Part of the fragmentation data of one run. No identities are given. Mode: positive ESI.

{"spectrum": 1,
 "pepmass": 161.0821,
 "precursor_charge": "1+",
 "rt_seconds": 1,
 "peaks": [[68.0501, 324], [79.0297, 150], [93.0452, 604], [95.0607, 166], [96.0448, 203], [119.0605, 171], [120.0558, 754], [121.0640, 218], [134.0715, 190], [161.0821, 999]]}

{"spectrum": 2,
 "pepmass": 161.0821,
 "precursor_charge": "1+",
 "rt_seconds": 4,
 "peaks": [[68.0501, 430], [79.0296, 191], [93.0451, 699], [95.0606, 205], [96.0450, 299], [119.0609, 179], [120.0558, 957], [121.0638, 426], [134.0712, 224], [161.0823, 999]]}

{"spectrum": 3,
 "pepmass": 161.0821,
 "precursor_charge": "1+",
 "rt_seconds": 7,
 "peaks": [[68.0499, 357], [93.0451, 610], [95.0606, 216], [96.0447, 240], [111.0554, 130], [119.0606, 280], [120.0558, 969], [121.0637, 318], [134.0713, 175], [161.0822, 999]]}

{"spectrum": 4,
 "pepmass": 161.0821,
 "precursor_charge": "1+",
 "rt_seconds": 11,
 "peaks": [[68.0500, 349], [79.0297, 93], [93.0451, 618], [95.0607, 239], [96.0446, 256], [119.0606, 237], [120.0558, 999], [121.0639, 300], [134.0712, 195], [161.0821, 977]]}

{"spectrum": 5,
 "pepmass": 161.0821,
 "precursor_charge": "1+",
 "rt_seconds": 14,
 "peaks": [[54.0345, 83], [68.0502, 405], [93.0451, 550], [95.0607, 263], [96.0447, 221], [119.0607, 209], [120.0558, 870], [121.0636, 330], [134.0714, 207], [161.0821, 999]]}

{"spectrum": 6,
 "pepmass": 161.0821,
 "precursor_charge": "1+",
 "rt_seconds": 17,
 "peaks": [[68.0501, 372], [79.0296, 186], [93.0451, 795], [95.0608, 184], [96.0447, 260], [119.0606, 180], [120.0558, 848], [121.0637, 278], [134.0715, 211], [161.0821, 999]]}

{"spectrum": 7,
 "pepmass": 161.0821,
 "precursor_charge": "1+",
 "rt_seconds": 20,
 "peaks": [[68.0501, 299], [93.0451, 513], [95.0608, 192], [96.0448, 180], [111.0554, 87], [119.0605, 153], [120.0559, 751], [121.0636, 213], [134.0713, 163], [161.0822, 999]]}

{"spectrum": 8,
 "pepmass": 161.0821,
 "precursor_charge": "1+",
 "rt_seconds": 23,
 "peaks": [[54.0344, 179], [68.0501, 399], [93.0451, 644], [95.0607, 163], [96.0447, 251], [119.0608, 164], [120.0557, 819], [121.0634, 320], [134.0711, 249], [161.0823, 999]]}

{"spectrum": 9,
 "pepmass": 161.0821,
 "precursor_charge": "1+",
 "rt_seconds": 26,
 "peaks": [[68.0500, 376], [69.0452, 86], [93.0451, 642], [95.0606, 180], [96.0446, 163], [119.0605, 209], [120.0557, 747], [121.0635, 222], [134.0712, 183], [161.0823, 999]]}

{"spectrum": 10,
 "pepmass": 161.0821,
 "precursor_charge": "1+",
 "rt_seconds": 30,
 "peaks": [[54.0345, 117], [68.0502, 445], [93.0451, 748], [95.0605, 103], [96.0446, 254], [119.0604, 300], [120.0556, 805], [121.0635, 392], [134.0714, 108], [161.0822, 999]]}

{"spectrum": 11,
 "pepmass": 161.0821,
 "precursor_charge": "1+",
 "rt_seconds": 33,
 "peaks": [[68.0500, 427], [79.0294, 172], [93.0450, 660], [95.0607, 220], [96.0447, 216], [119.0605, 232], [120.0558, 883], [121.0639, 332], [134.0715, 191], [161.0821, 999]]}

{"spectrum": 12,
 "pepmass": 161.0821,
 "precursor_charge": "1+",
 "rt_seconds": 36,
 "peaks": [[68.0501, 374], [69.0453, 75], [93.0451, 768], [95.0606, 141], [96.0447, 164], [119.0604, 176], [120.0557, 916], [121.0637, 276], [134.0713, 191], [161.0822, 999]]}

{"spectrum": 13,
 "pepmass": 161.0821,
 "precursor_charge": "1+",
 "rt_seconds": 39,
 "peaks": [[54.0345, 152], [68.0500, 312], [79.0297, 176], [93.0451, 594], [95.0608, 181], [96.0447, 220], [120.0558, 883], [121.0639, 346], [134.0712, 198], [161.0822, 999]]}

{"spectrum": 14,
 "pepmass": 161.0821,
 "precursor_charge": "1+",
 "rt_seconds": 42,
 "peaks": [[54.0345, 213], [68.0501, 304], [93.0451, 674], [95.0609, 218], [96.0449, 254], [119.0604, 206], [120.0558, 887], [121.0639, 326], [134.0714, 236], [161.0823, 999]]}

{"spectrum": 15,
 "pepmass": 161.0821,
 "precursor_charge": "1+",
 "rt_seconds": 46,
 "peaks": [[54.0346, 101], [68.0501, 373], [93.0452, 698], [95.0608, 226], [96.0448, 178], [119.0606, 249], [120.0558, 899], [121.0637, 249], [134.0715, 201], [161.0821, 999]]}

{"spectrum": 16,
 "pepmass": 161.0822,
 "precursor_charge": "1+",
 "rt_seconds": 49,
 "peaks": [[68.0500, 222], [79.0295, 167], [93.0451, 436], [95.0608, 118], [105.0701, 121], [119.0605, 129], [120.0557, 742], [121.0638, 410], [134.0713, 218], [161.0821, 999]]}

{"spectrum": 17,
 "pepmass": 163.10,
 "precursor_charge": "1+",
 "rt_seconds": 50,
 "peaks": [[72.9377, 271], [84.9602, 339], [90.9481, 92], [112.9669, 52], [113.9639, 999], [131.9743, 223]]}

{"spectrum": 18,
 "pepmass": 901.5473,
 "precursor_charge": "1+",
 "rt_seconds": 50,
 "peaks": [[499.2122, 247], [517.2229, 224], [518.2269, 84], [529.2249, 233], [535.2343, 67], [545.2186, 999], [546.2219, 207], [555.2015, 79], [573.2122, 277], [605.2368, 128]]}

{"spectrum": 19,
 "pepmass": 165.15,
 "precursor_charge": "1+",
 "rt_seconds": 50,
 "peaks": [[62.0191, 127], [72.9376, 51], [79.0217, 254], [113.9639, 109], [114.9863, 239], [115.9642, 999], [116.9720, 268], [123.9914, 174], [133.9745, 111], [150.9508, 120]]}

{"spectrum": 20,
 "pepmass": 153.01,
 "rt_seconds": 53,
 "peaks": [[61.0113, 267], [63.0071, 267], [72.9376, 204], [79.0218, 497], [101.0136, 360], [109.0110, 628], [111.9685, 211], [123.0083, 999], [130.9664, 227], [148.9769, 262]]}

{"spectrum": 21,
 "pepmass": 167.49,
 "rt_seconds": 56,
 "peaks": [[61.0113, 198], [62.9906, 159], [78.0139, 279], [79.0217, 549], [90.9480, 166], [116.9093, 169], [134.9198, 999], [150.9510, 144], [152.9303, 273], [157.0109, 343]]}

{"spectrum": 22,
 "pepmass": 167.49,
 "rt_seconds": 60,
 "peaks": [[61.0113, 211], [62.9906, 120], [71.9299, 116], [78.0139, 234], [79.0217, 479], [90.9481, 165], [116.9094, 188], [134.9198, 999], [152.9303, 295], [157.0108, 464]]}

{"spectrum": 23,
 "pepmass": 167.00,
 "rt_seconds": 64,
 "peaks": [[61.0113, 248], [62.9906, 161], [78.0140, 270], [79.0217, 567], [116.9094, 181], [134.9198, 999], [142.9669, 449], [150.9509, 172], [152.9303, 336], [157.0109, 769]]}

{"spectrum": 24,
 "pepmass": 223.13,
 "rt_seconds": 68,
 "peaks": [[55.9351, 106], [61.0114, 119], [62.0191, 999], [71.9299, 152], [72.9378, 74], [90.9481, 104], [118.9250, 87], [150.9510, 64], [151.9586, 65], [178.9458, 66]]}

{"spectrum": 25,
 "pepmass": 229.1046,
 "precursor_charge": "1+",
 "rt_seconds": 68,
 "peaks": [[56.0569, 26], [57.9954, 26], [61.0113, 316], [83.0861, 25], [115.0366, 639], [150.9510, 297], [168.9617, 121], [191.2412, 25], [198.9178, 31], [229.1046, 999]]}

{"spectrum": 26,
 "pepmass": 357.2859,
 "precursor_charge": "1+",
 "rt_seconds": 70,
 "peaks": [[96.0812, 141], [114.0915, 954], [131.1181, 328], [209.1652, 224], [227.1753, 999], [244.2021, 621], [322.2475, 125], [339.2749, 124], [340.2600, 366], [357.2858, 473]]}

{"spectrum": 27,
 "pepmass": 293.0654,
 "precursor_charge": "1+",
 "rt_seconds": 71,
 "peaks": [[85.0289, 474], [159.0440, 868], [187.0388, 819], [193.0496, 528], [215.0338, 742], [219.0651, 999], [221.0444, 942], [247.0600, 936], [263.0550, 467], [275.0550, 408]]}

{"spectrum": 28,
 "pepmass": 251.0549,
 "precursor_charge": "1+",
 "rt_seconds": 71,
 "peaks": [[147.0439, 131], [173.0233, 76], [175.0389, 199], [177.0546, 355], [190.0257, 64], [191.0337, 244], [205.0495, 999], [206.0531, 79], [219.0287, 348], [233.0444, 695]]}

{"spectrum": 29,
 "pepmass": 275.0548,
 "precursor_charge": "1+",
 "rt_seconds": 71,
 "peaks": [[159.0440, 999], [187.0388, 834], [204.0415, 296], [205.0494, 523], [215.0338, 424], [219.0651, 896], [233.0442, 556], [247.0599, 506], [260.0313, 723], [275.0548, 660]]}

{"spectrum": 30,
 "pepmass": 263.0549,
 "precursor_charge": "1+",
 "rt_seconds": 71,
 "peaks": [[147.0440, 212], [175.0389, 342], [189.0546, 134], [195.0288, 999], [207.0653, 157], [217.0495, 274], [227.0338, 132], [230.0210, 190], [235.0600, 173], [245.0443, 422]]}

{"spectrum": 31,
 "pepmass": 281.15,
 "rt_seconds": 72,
 "peaks": [[153.0993, 189], [175.0384, 71], [179.0333, 35], [193.0494, 42], [197.0437, 121], [207.0648, 63], [235.0592, 63], [245.0444, 41], [263.0544, 41], [281.1462, 999]]}

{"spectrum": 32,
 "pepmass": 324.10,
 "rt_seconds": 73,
 "peaks": [[61.0108, 46], [66.0328, 28], [228.9267, 195], [230.9055, 47], [245.9298, 129], [246.9375, 202], [263.9395, 172], [265.0537, 29], [294.1751, 37], [324.1033, 999]]}

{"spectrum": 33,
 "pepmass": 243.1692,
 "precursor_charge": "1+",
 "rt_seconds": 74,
 "peaks": [[85.0649, 354], [113.0594, 249], [114.0910, 999], [115.0944, 43], [131.1173, 125]]}

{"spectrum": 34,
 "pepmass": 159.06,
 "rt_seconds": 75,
 "peaks": [[55.9350, 814], [72.9376, 136], [90.9480, 193], [106.9921, 173], [107.9506, 150], [125.0025, 209], [128.9507, 999], [135.9452, 515], [146.9612, 367], [153.9557, 207]]}

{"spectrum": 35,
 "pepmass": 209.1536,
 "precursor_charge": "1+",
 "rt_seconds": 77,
 "peaks": [[55.0549, 478], [83.0496, 907], [83.0859, 462], [107.0858, 349], [109.1015, 206], [121.1013, 999], [151.1116, 323], [163.1482, 201], [167.1429, 698], [203.9384, 414]]}

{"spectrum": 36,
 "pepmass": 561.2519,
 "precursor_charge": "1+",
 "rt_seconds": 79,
 "peaks": [[83.0393, 18], [144.9717, 20], [172.8397, 26], [261.8430, 22], [274.7943, 23], [335.0952, 108], [417.8307, 23], [429.2111, 31], [561.2524, 999]]}

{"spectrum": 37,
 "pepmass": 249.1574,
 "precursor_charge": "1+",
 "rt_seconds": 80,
 "peaks": [[121.1010, 29], [167.9155, 27], [170.9147, 135], [188.9246, 296], [195.8074, 32], [249.1573, 999]]}

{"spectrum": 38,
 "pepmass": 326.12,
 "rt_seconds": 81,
 "peaks": [[89.0601, 250], [133.0856, 35], [188.8754, 25], [237.9085, 30], [326.1202, 999]]}

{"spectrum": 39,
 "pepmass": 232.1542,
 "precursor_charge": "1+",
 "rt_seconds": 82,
 "peaks": [[55.0549, 50], [69.0704, 36], [96.0810, 43], [101.0599, 48], [114.0915, 999], [115.0756, 36], [115.0949, 39], [132.1019, 197], [214.1437, 255]]}

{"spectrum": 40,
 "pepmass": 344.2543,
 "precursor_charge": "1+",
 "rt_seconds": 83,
 "peaks": [[89.0602, 69], [96.0811, 61], [114.0915, 999], [131.1178, 164], [214.1441, 30], [227.1752, 298], [228.1592, 108], [244.2017, 117], [326.2434, 140], [327.2269, 101]]}

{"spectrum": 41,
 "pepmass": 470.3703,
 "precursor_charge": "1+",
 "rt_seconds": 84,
 "peaks": [[114.0915, 999], [131.1179, 203], [209.1648, 485], [227.1751, 842], [244.2018, 537], [322.2487, 335], [340.2587, 459], [357.2859, 575], [453.3434, 290], [470.3699, 558]]}

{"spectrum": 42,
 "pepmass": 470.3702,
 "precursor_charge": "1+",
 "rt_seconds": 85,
 "peaks": [[96.0811, 215], [114.0915, 999], [131.1179, 222], [209.1648, 374], [227.1752, 708], [244.2018, 396], [322.2487, 258], [340.2582, 329], [357.2859, 355], [470.3701, 278]]}

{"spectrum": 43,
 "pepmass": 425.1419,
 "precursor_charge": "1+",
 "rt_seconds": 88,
 "peaks": [[64.4709, 109], [89.5941, 11], [96.7744, 22], [134.5208, 11], [158.8651, 11], [222.3247, 11], [293.1000, 64], [339.5717, 12], [405.5161, 14], [425.1406, 999]]}

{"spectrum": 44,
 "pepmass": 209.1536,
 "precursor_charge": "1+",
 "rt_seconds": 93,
 "peaks": [[55.0549, 482], [83.0496, 999], [83.0859, 445], [107.0858, 290], [109.1013, 262], [121.1013, 485], [125.0961, 195], [151.1117, 355], [167.1430, 668], [203.9383, 264]]}

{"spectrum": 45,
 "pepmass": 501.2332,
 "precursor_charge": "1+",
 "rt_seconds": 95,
 "peaks": [[69.0340, 417], [85.0289, 519], [97.0286, 477], [109.1011, 184], [115.0391, 238], [123.1170, 584], [125.0596, 999], [207.1380, 776], [225.1480, 309], [321.1682, 99]]}

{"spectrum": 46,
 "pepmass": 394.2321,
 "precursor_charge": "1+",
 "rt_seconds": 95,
 "peaks": [[131.0104, 16], [205.9186, 18], [236.7644, 18], [266.1830, 284], [299.8372, 20], [370.1614, 20], [394.2317, 999]]}

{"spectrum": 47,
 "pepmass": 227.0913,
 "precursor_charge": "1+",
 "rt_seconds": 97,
 "peaks": [[73.0289, 404], [114.0913, 120], [123.0442, 77], [139.0094, 35], [140.0467, 412], [155.0700, 398], [166.0081, 33], [167.0036, 139], [181.0494, 999], [209.0808, 119]]}

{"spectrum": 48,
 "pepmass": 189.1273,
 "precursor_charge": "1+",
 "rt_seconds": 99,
 "peaks": [[119.0857, 168], [144.9472, 90], [145.1012, 202], [147.0807, 103], [147.1167, 257], [156.0934, 363], [159.1167, 187], [171.1166, 841], [172.1199, 95], [189.1273, 999]]}

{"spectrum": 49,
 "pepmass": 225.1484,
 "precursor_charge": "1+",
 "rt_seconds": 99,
 "peaks": [[71.0497, 162], [99.0443, 999], [107.0858, 258], [109.0650, 184], [121.1012, 102], [123.0805, 115], [123.1168, 98], [149.0959, 156], [167.1065, 127], [183.1378, 191]]}

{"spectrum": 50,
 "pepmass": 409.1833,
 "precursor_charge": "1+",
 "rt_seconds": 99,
 "peaks": [[64.9767, 101], [203.0528, 16], [353.2430, 13], [409.1828, 999]]}

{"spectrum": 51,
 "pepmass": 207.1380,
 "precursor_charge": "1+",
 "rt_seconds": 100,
 "peaks": [[119.0857, 626], [121.1011, 505], [123.0801, 378], [147.1167, 375], [149.0960, 999], [151.0751, 389], [161.1324, 374], [184.9691, 499], [189.1274, 427], [207.1377, 534]]}

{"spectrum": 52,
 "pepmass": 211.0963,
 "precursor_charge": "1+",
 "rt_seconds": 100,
 "peaks": [[81.0703, 229], [93.0703, 261], [95.0495, 335], [105.0701, 447], [133.0648, 798], [149.0595, 283], [161.0596, 999], [179.0701, 419], [209.0808, 524], [211.0961, 443]]}

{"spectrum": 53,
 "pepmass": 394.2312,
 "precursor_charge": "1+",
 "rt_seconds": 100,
 "peaks": [[54.9393, 14], [64.0527, 78], [64.0564, 129], [195.2458, 13], [278.7481, 16], [354.8470, 16], [394.2310, 999]]}

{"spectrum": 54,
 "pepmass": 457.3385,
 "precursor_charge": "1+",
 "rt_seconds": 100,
 "peaks": [[96.0811, 116], [114.0915, 999], [131.1181, 124], [227.1753, 396], [228.1593, 187], [244.2018, 175], [340.2593, 116], [357.2857, 87], [439.3278, 172], [440.3114, 87]]}

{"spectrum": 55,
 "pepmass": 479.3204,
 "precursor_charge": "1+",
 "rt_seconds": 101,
 "peaks": [[63.9225, 121], [119.9552, 6], [239.0711, 6], [324.3563, 7], [479.3201, 999]]}

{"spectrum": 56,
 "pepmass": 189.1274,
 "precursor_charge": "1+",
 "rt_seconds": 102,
 "peaks": [[64.9939, 106], [79.0218, 103], [119.0856, 195], [144.9473, 216], [145.1009, 215], [147.1170, 226], [156.0932, 370], [159.1169, 171], [171.1166, 768], [189.1272, 999]]}

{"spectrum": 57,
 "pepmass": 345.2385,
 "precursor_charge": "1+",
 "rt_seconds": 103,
 "peaks": [[69.0704, 41], [96.0811, 73], [114.0915, 999], [115.0757, 35], [132.1019, 153], [227.1757, 86], [228.1592, 586], [245.1856, 146], [327.2275, 216]]}

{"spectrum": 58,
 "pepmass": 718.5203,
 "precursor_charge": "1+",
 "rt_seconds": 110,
 "peaks": [[67.0962, 17], [99.9027, 16], [718.5201, 999]]}

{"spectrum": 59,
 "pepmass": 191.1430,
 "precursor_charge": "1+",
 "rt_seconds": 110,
 "peaks": [[61.0114, 373], [107.0857, 319], [109.1013, 349], [121.1013, 315], [131.0856, 502], [133.1011, 430], [149.1332, 257], [150.9507, 350], [173.1323, 559], [191.1429, 999]]}

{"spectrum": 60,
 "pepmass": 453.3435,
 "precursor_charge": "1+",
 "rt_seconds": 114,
 "peaks": [[96.0811, 330], [114.0915, 999], [153.0181, 211], [209.1646, 957], [226.1911, 260], [227.1750, 198], [228.1594, 326], [322.2487, 773], [435.3330, 397], [453.3436, 492]]}

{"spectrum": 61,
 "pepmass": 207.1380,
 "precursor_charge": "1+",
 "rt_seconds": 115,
 "peaks": [[85.0288, 999], [107.0857, 91], [109.1013, 176], [121.1011, 119], [123.1169, 823], [125.0597, 123], [147.1166, 121], [149.0960, 213], [189.1272, 135], [207.1377, 324]]}

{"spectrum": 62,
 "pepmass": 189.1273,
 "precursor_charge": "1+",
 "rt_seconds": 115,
 "peaks": [[119.0854, 119], [145.1009, 200], [147.0803, 90], [147.1165, 274], [156.0932, 291], [159.1165, 122], [161.1318, 54], [171.1166, 704], [174.1036, 75], [189.1272, 999]]}

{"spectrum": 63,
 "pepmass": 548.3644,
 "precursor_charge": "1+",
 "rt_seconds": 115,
 "peaks": [[87.0445, 54], [89.0601, 999], [133.0857, 321], [528.9453, 31]]}

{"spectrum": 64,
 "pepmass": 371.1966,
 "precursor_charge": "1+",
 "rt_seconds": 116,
 "peaks": [[353.1857, 999], [354.1891, 112], [371.1981, 209]]}

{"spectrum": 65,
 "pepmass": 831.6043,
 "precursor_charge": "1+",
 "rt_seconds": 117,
 "peaks": [[101.9400, 14], [139.0138, 15], [296.3210, 14], [302.1222, 15], [566.8018, 15], [621.4066, 15], [831.6034, 999]]}

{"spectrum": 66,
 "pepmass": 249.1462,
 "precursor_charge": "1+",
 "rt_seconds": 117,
 "peaks": [[105.0701, 75], [119.0854, 67], [131.0852, 70], [147.1165, 127], [159.0806, 137], [170.9138, 84], [187.0740, 77], [188.9254, 115], [226.9540, 104], [249.1456, 999]]}

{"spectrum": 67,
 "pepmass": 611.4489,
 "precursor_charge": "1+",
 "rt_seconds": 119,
 "peaks": [[114.0915, 999], [209.1644, 78], [226.1908, 87], [227.1751, 226], [228.1592, 214], [244.2014, 83], [322.2481, 68], [340.2596, 112], [341.2424, 89], [357.2853, 107]]}

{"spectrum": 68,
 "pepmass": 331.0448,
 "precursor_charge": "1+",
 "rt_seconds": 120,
 "peaks": [[271.0233, 145], [299.0182, 999], [300.0226, 106], [316.0208, 516], [317.0244, 41], [331.0444, 535]]}

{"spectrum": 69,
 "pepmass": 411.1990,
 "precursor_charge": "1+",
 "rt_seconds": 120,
 "peaks": [[75.0521, 59], [114.0916, 999], [152.8427, 61], [411.1973, 931]]}

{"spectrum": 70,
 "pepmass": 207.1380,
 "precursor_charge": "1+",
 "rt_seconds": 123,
 "peaks": [[85.0288, 999], [109.0652, 381], [119.0856, 380], [121.1012, 275], [123.1168, 860], [147.1167, 682], [149.0962, 441], [184.9692, 520], [189.1266, 464], [207.1376, 668]]}

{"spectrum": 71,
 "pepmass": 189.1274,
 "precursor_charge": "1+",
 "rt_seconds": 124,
 "peaks": [[69.0340, 73], [119.0857, 145], [145.1012, 178], [147.0804, 119], [147.1167, 223], [156.0932, 245], [159.1167, 113], [171.1167, 632], [174.1039, 129], [189.1272, 999]]}

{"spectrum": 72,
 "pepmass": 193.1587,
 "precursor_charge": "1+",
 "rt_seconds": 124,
 "peaks": [[95.0859, 288], [107.0858, 592], [109.1014, 267], [119.0856, 284], [123.0805, 262], [133.1011, 392], [135.1168, 543], [175.1479, 577], [178.0257, 378], [193.1586, 999]]}

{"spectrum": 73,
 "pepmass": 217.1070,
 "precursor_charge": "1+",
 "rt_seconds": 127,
 "peaks": [[55.0549, 100], [83.0496, 185], [89.0601, 84], [101.0600, 148], [111.0443, 622], [127.0754, 77], [129.0546, 98], [155.0702, 999], [173.0808, 392], [217.1069, 206]]}

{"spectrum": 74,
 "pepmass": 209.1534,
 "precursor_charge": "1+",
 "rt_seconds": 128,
 "peaks": [[71.0497, 51], [95.0494, 119], [99.0443, 220], [109.0650, 999], [133.1012, 89], [135.0803, 52], [153.0908, 176], [191.1427, 56], [203.9380, 114], [209.1530, 50]]}

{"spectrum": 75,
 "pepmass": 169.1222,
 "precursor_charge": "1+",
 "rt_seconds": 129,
 "peaks": [[57.0705, 51], [67.0548, 58], [109.1014, 671], [111.0806, 947], [112.0841, 47], [127.1117, 999], [128.1151, 61], [128.9505, 51], [141.0546, 47], [169.1221, 128]]}

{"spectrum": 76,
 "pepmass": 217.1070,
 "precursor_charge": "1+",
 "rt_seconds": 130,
 "peaks": [[55.0548, 91], [83.0496, 183], [101.0600, 144], [111.0443, 580], [127.0754, 87], [129.0546, 119], [155.0701, 999], [157.0109, 483], [173.0808, 344], [217.1064, 197]]}

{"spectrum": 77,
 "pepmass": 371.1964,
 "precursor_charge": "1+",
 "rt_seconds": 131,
 "peaks": [[65.0015, 43], [325.1538, 44], [335.1758, 38], [353.1856, 999], [354.1886, 132], [371.1967, 434]]}

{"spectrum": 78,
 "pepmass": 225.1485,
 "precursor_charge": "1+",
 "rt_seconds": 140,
 "peaks": [[71.0497, 210], [99.0444, 999], [107.0858, 271], [109.0649, 153], [121.1013, 100], [123.1169, 134], [149.0958, 101], [165.0066, 122], [167.1067, 112], [183.1380, 185]]}

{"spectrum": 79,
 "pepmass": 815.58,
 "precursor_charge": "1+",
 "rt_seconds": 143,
 "peaks": [[64.0946, 16], [64.0984, 39], [815.5810, 999]]}

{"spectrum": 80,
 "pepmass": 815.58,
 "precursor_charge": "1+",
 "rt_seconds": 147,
 "peaks": [[64.0932, 8], [64.0946, 25], [550.6027, 7], [561.4332, 8], [649.0424, 7], [815.5797, 999]]}

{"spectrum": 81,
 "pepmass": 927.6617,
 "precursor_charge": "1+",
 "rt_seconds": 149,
 "peaks": [[927.6615, 999]]}

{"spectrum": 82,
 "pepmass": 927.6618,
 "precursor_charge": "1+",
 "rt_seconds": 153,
 "peaks": [[64.4684, 27], [927.6609, 999]]}

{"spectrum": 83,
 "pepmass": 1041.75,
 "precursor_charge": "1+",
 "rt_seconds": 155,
 "peaks": [[1040.7454, 841], [1041.7478, 999]]}

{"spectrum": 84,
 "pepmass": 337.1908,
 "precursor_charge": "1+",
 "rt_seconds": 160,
 "peaks": [[65.0199, 139], [70.0657, 86], [114.0915, 212], [122.0962, 156], [202.0866, 105], [277.1700, 278], [280.1335, 175], [292.1317, 99], [294.1484, 293], [337.1915, 999]]}

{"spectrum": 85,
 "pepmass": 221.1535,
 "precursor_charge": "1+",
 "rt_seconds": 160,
 "peaks": [[67.0548, 222], [79.0547, 372], [81.0704, 177], [91.0545, 229], [93.0702, 999], [107.0856, 212], [119.0856, 348], [121.1012, 322], [161.1323, 273], [221.1532, 196]]}

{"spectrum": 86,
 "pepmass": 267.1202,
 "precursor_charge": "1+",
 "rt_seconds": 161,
 "peaks": [[63.9836, 375], [73.0473, 30], [91.0576, 41], [193.0842, 104], [209.0784, 584], [210.0810, 37], [220.8851, 40], [245.0465, 229], [249.1093, 150], [267.1198, 999]]}

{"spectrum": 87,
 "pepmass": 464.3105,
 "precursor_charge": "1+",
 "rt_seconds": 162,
 "peaks": [[64.0119, 76], [64.0156, 132], [91.0519, 11], [102.9584, 12], [114.0917, 114], [153.8995, 13], [292.1585, 14], [299.2147, 13], [464.3099, 999]]}

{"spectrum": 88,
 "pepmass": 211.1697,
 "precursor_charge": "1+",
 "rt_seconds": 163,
 "peaks": [[71.0498, 494], [81.0706, 150], [95.0859, 145], [105.0703, 335], [107.0860, 999], [119.0858, 167], [125.0964, 110], [133.1015, 151], [135.1171, 303], [175.1484, 237]]}

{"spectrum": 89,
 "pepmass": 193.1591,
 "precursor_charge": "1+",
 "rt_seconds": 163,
 "peaks": [[71.0498, 206], [79.0548, 86], [95.0860, 79], [105.0704, 344], [107.0860, 999], [119.0859, 124], [133.1014, 135], [135.1171, 217], [175.1483, 232], [193.1589, 183]]}

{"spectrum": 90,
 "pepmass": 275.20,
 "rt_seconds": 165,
 "peaks": [[91.0545, 398], [93.0700, 275], [95.0858, 254], [105.0700, 788], [107.0855, 241], [119.0855, 726], [133.1011, 902], [147.1167, 857], [161.1325, 219], [275.2006, 999]]}

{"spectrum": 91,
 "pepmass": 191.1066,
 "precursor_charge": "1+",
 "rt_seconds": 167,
 "peaks": [[61.0112, 100], [105.9631, 100], [107.0857, 102], [131.0854, 999], [145.1010, 542], [147.0804, 136], [149.0961, 167], [173.0960, 100], [173.1324, 106], [191.1063, 418]]}

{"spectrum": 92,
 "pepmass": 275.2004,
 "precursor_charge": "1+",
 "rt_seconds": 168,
 "peaks": [[81.0702, 231], [91.0546, 293], [95.0857, 201], [105.0701, 691], [107.0856, 228], [119.0855, 681], [133.1010, 823], [147.1164, 838], [159.1169, 219], [275.1998, 999]]}

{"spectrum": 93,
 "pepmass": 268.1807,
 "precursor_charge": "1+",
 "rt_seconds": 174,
 "peaks": [[74.0969, 999], [175.1227, 125], [195.0915, 485], [268.1805, 135]]}

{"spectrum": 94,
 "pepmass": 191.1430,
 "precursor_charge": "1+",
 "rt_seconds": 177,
 "peaks": [[71.0497, 371], [107.0857, 740], [109.1013, 754], [121.1012, 584], [131.0854, 424], [133.1011, 363], [135.0804, 304], [147.1166, 313], [173.1322, 579], [191.1427, 999]]}

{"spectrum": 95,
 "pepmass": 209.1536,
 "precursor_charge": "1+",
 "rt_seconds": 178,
 "peaks": [[107.0857, 205], [109.0650, 999], [109.1013, 202], [133.1013, 155], [135.0804, 240], [151.1115, 634], [185.9274, 196], [191.1427, 545], [203.9380, 543], [209.1531, 184]]}

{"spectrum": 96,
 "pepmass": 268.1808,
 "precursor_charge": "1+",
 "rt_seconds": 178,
 "peaks": [[67.0548, 47], [74.0970, 999], [175.1231, 113], [195.0915, 499], [268.1813, 153]]}

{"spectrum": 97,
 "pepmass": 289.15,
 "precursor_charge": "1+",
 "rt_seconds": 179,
 "peaks": [[94.0654, 108], [195.0916, 999], [196.0950, 219], [289.1524, 200]]}

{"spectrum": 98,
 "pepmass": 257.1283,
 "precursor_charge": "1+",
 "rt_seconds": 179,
 "peaks": [[122.0602, 176], [164.0705, 251], [202.1225, 199], [212.1069, 294], [228.0882, 374], [229.0976, 377], [229.1332, 999], [230.1173, 338], [242.1047, 662], [257.1283, 302]]}

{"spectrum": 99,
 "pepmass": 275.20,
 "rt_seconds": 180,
 "peaks": [[81.0702, 303], [91.0545, 439], [95.0858, 318], [105.0701, 787], [119.0856, 619], [131.0852, 302], [133.1010, 893], [145.1008, 278], [147.1165, 788], [275.2001, 999]]}

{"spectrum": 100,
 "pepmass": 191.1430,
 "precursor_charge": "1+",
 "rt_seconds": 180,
 "peaks": [[71.0496, 198], [107.0857, 404], [109.0649, 198], [109.1013, 788], [121.1011, 349], [131.0853, 409], [133.1010, 285], [135.0803, 660], [173.1322, 577], [191.1428, 999]]}

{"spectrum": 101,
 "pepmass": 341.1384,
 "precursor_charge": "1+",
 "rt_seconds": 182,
 "peaks": [[114.0917, 263], [137.0596, 999], [175.0754, 268], [187.0753, 334], [189.0911, 230], [239.0699, 272], [263.1063, 373], [270.0882, 380], [271.0959, 508], [291.1014, 811]]}

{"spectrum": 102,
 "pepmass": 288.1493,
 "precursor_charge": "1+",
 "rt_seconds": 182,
 "peaks": [[64.0709, 66], [64.0747, 89], [94.0654, 104], [195.0915, 999], [196.0948, 76], [288.1491, 618]]}

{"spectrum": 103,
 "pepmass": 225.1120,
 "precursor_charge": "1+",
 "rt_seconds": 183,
 "peaks": [[63.9480, 110], [63.9519, 100], [93.0702, 267], [107.0857, 643], [121.0648, 135], [133.1011, 570], [135.1168, 679], [151.1119, 93], [161.0959, 631], [179.1064, 999]]}

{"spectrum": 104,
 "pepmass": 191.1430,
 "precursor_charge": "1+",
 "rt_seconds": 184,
 "peaks": [[107.0858, 218], [109.1014, 277], [121.1013, 214], [131.0855, 278], [133.1015, 211], [135.0803, 242], [149.0958, 155], [150.9509, 124], [173.1325, 451], [191.1429, 999]]}

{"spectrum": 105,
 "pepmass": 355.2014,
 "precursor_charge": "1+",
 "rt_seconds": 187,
 "peaks": [[64.9122, 88], [134.0964, 46], [158.0963, 58], [234.1281, 45], [236.1069, 73], [305.1639, 56], [337.1906, 999], [338.1962, 115], [355.2007, 210]]}

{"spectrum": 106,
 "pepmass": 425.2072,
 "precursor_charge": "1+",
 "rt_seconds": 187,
 "peaks": [[157.0885, 602], [190.0858, 238], [222.1123, 250], [264.1229, 266], [333.1597, 162], [349.1908, 883], [407.1964, 347], [408.2037, 999], [409.2071, 146], [425.2039, 229]]}

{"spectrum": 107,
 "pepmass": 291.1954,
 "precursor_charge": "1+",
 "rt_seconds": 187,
 "peaks": [[64.0179, 576], [81.0703, 794], [107.0495, 559], [107.0857, 468], [119.0854, 659], [135.0805, 999], [145.1010, 558], [149.0961, 682], [273.1847, 508], [291.1944, 911]]}

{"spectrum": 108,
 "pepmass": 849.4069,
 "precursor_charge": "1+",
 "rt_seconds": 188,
 "peaks": [[157.0884, 125], [218.1176, 62], [264.1228, 81], [347.1748, 47], [349.1909, 289], [407.1964, 224], [408.2038, 999], [409.2075, 136], [425.2067, 813], [426.2101, 128]]}

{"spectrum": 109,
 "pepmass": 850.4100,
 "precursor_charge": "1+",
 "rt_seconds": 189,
 "peaks": [[157.0885, 159], [218.1171, 74], [264.1228, 87], [349.1907, 305], [350.1934, 114], [407.1961, 234], [408.2038, 999], [409.2069, 377], [425.2068, 746], [426.2104, 328]]}

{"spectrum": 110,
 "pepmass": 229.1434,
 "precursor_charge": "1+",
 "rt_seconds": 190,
 "peaks": [[57.0341, 257], [67.0548, 755], [81.0703, 218], [83.0859, 65], [109.1014, 999], [119.0856, 156], [123.1173, 68], [147.1170, 206], [173.1172, 63], [229.1425, 87]]}

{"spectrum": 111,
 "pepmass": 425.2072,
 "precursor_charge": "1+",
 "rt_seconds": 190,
 "peaks": [[157.0884, 642], [190.0859, 290], [222.1120, 292], [232.0965, 177], [264.1227, 353], [349.1907, 945], [407.1957, 361], [408.2037, 999], [409.2049, 175], [425.2026, 324]]}

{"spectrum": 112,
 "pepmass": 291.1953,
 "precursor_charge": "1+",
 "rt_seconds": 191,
 "peaks": [[64.0211, 540], [81.0701, 662], [93.0701, 471], [95.0856, 410], [107.0859, 357], [119.0858, 572], [131.0854, 351], [135.0804, 659], [149.0958, 571], [291.1952, 999]]}

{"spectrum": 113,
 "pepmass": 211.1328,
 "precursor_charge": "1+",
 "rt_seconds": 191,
 "peaks": [[67.0547, 360], [81.0703, 999], [91.0546, 383], [105.0701, 498], [119.0856, 536], [121.1011, 309], [123.1167, 398], [147.1167, 906], [157.1006, 387], [175.1122, 268]]}

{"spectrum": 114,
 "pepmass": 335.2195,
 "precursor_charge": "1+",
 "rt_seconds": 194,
 "peaks": [[64.0621, 435], [211.2224, 28], [317.2100, 44], [335.2186, 999]]}

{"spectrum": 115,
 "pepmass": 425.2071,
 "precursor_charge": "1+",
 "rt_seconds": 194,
 "peaks": [[114.0913, 203], [157.0885, 602], [190.0859, 278], [222.1122, 280], [264.1227, 318], [289.1707, 98], [349.1901, 808], [407.1960, 315], [408.2036, 999], [425.2049, 239]]}

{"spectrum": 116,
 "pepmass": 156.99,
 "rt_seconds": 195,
 "peaks": [[53.9397, 79], [74.9380, 304], [78.9974, 93], [92.9483, 116], [97.0078, 246], [106.9921, 624], [115.9641, 999], [125.0025, 793], [126.9553, 120], [133.9745, 212]]}

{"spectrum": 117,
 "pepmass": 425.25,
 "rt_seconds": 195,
 "peaks": [[114.0917, 118], [157.0884, 455], [190.0865, 140], [222.1126, 252], [264.1232, 100], [349.1894, 695], [407.1953, 236], [408.2050, 744], [409.2033, 101], [425.2515, 999]]}

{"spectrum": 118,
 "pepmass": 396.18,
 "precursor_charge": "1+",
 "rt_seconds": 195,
 "peaks": [[98.0966, 999], [99.0999, 95], [182.1536, 152], [183.1574, 31], [311.1167, 428], [312.1194, 120]]}

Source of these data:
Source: Euphorbiaceae
Mass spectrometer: Q-Exactive Plus
Preparation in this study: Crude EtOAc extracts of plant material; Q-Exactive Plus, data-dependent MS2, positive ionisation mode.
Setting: New Caledonia
Material: plant crude extract
Extract: ethyl acetate
Method: Q-Exactive Plus, ddMS2, positive mode
Project: New Caledonian Euphorbiaceae part1
MassIVE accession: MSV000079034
